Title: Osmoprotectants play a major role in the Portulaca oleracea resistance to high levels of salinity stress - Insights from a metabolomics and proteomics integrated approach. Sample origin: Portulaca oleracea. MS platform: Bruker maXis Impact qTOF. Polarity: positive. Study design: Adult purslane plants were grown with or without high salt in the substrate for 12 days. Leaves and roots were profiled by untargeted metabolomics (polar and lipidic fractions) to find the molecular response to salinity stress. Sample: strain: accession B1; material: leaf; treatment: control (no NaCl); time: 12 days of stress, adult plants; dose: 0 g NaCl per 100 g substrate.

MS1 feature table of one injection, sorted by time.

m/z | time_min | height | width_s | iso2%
417.407 | 0.08 | 1.7e3 | 3 | -
369.348 | 0.08 | 1.6e3 | 4 | -
571.544 | 0.08 | 1.6e3 | 3 | -
808.736 | 0.08 | 1.6e3 | 3 | -
364.250 | 0.08 | 1.5e3 | 3 | -
380.397 | 0.08 | 1.5e3 | 4 | -
565.565 | 0.08 | 1.5e3 | 3 | -
511.472 | 0.08 | 1.4e3 | 3 | -
537.531 | 0.08 | 1.4e3 | 3 | -
627.609 | 0.08 | 1.4e3 | 3 | -
1267.047 | 0.08 | 1.3e3 | 3 | -
1311.918 | 0.08 | 1.2e3 | 3 | -
531.408 | 0.08 | 1.2e3 | 3 | -
948.023 | 0.08 | 1.1e3 | 3 | -
1574.978 | 0.08 | 1.1e3 | 3 | -
458.348 | 0.09 | 1.7e3 | 2 | -
325.251 | 0.09 | 1.7e3 | 3 | -
306.250 | 0.09 | 1.6e3 | 3 | -
357.279 | 0.09 | 1.6e3 | 2 | -
914.727 | 0.09 | 1.6e3 | 2 | -
382.367 | 0.09 | 1.6e3 | 2 | -
302.219 | 0.09 | 1.5e3 | 2 | -
380.337 | 0.09 | 1.5e3 | 2 | -
371.100 | 0.09 | 1.4e3 | 3 | -
722.505 | 0.09 | 1.4e3 | 2 | -
476.307 | 0.09 | 1.4e3 | 2 | -
782.562 | 0.09 | 1.4e3 | 2 | -
391.346 | 0.09 | 1.3e3 | 4 | -
359.293 | 0.09 | 1.2e3 | 2 | -
384.383 | 0.09 | 1.7e3 | 2 | -
1351.930 | 0.09 | 1.7e3 | 2 | -
466.535 | 0.09 | 1.6e3 | 2 | -
512.415 | 0.09 | 1.5e3 | 4 | -
352.212 | 0.09 | 1.4e3 | 3 | -
296.262 | 0.09 | 1.3e3 | 2 | -
381.335 | 0.09 | 1.0e3 | 4 | -
328.207 | 0.09 | 8.6e2 | 5 | -
1293.949 | 0.10 | 1.1e3 | 3 | -
334.281 | 0.10 | 9.5e2 | 2 | -
934.640 | 0.11 | 1.7e3 | 4 | -
